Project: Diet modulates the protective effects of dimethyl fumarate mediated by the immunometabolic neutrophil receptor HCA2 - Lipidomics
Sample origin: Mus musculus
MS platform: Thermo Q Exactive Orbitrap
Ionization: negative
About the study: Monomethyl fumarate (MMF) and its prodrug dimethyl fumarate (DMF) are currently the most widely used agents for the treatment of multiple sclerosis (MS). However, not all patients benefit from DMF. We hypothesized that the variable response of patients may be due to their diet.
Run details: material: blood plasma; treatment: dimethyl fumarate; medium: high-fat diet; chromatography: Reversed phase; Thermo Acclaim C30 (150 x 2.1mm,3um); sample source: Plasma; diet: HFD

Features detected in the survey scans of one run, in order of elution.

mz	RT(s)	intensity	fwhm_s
1937.0367	483	1.4e5	22
1176.4516	483	1.3e5	17
1187.4186	483	1.3e5	15
716.5679	487	5.0e5	11
684.5409	487	4.2e5	12
762.5725	487	3.8e5	11
730.5481	487	3.0e5	12
823.5959	487	2.0e5	14
1155.4842	487	1.8e5	15
782.4968	487	1.7e5	12
970.4966	487	1.7e5	12
1752.0511	487	1.3e5	14
1234.4808	487	9.4e4	25
533.4569	487	8.2e4	14
2257.3925	490	1.9e5	11
926.5913	490	1.5e5	11
888.5008	492	4.0e5	14
928.5263	492	4.0e5	14
995.5106	492	3.6e5	14
808.5134	492	3.5e5	11
1610.8149	492	3.2e5	11
804.5189	492	2.6e5	14
835.5970	492	2.6e5	14
1063.4968	492	2.0e5	11
906.5484	492	1.6e5	14
956.4862	492	1.5e5	11
778.5394	492	1.5e5	14
1131.4826	492	1.2e5	11
959.4603	492	9.4e4	11
909.5503	494	4.0e5	11
784.5499	494	3.2e5	16
860.5779	494	1.9e5	14
1122.7082	494	1.1e5	11
974.5361	494	8.1e4	11
1004.5073	497	6.3e5	11
728.5238	497	6.2e5	11
1072.4944	497	4.4e5	9
1022.5025	497	1.2e5	9
946.5704	497	1.2e5	11
1054.5228	501	5.6e5	12
789.5885	501	3.7e5	9
1056.5323	501	1.9e5	32
325.1839	501	8.5e4	22
1503.1090	503	5.4e5	11
1674.0931	503	3.5e5	20
1571.1060	503	2.9e5	14
1064.4784	503	2.3e5	21
1742.0806	503	2.3e5	14
1702.1134	503	2.0e5	17
1860.0801	503	2.0e5	15
1595.1062	503	2.0e5	9
766.5050	503	1.1e5	24
1792.0914	506	6.1e5	15
1634.1232	506	5.9e5	15
2529.6501	506	4.8e5	12
791.5885	506	4.6e5	12
602.4824	506	3.3e5	15
770.5110	506	3.2e5	8
810.5648	506	2.7e5	14
791.4831	506	2.7e5	12
2505.6323	506	1.9e5	12
764.5558	506	1.8e5	15
2418.6463	506	1.7e5	15
834.5647	506	1.7e5	17
908.5181	506	1.6e5	21
2364.6770	506	1.6e5	22
847.4906	506	1.4e5	16
2323.6696	509	5.8e5	12
2494.6528	509	4.3e5	12
760.5563	509	4.0e5	16
1586.1058	509	3.9e5	16
867.5489	509	3.6e5	21
737.5376	509	3.5e5	16
2488.6755	509	3.2e5	12
780.5188	509	2.9e5	15
1531.1305	509	2.6e5	31
2562.6281	509	1.9e5	21
2564.6383	509	1.7e5	16
1543.0953	509	1.6e5	12
745.5034	512	6.4e5	13
1750.1220	512	6.0e5	16
1647.1251	512	5.7e5	16
996.4906	512	4.8e5	18
820.5716	512	3.8e5	16
1757.0859	512	3.1e5	15
932.5643	512	3.0e5	21
893.4963	512	2.9e5	16
806.5341	512	2.7e5	13
2597.6373	512	2.0e5	12
1861.0819	512	2.0e5	18
1065.4797	512	1.9e5	19
1010.5054	512	1.9e5	15
2556.6602	512	1.8e5	16
690.5083	515	5.5e5	16
1819.1082	515	2.9e5	16
890.5908	515	2.6e5	16
1708.1528	515	2.6e5	13
866.5467	515	1.5e5	13
1485.2036	519	6.6e5	13
1012.5510	519	5.8e5	13
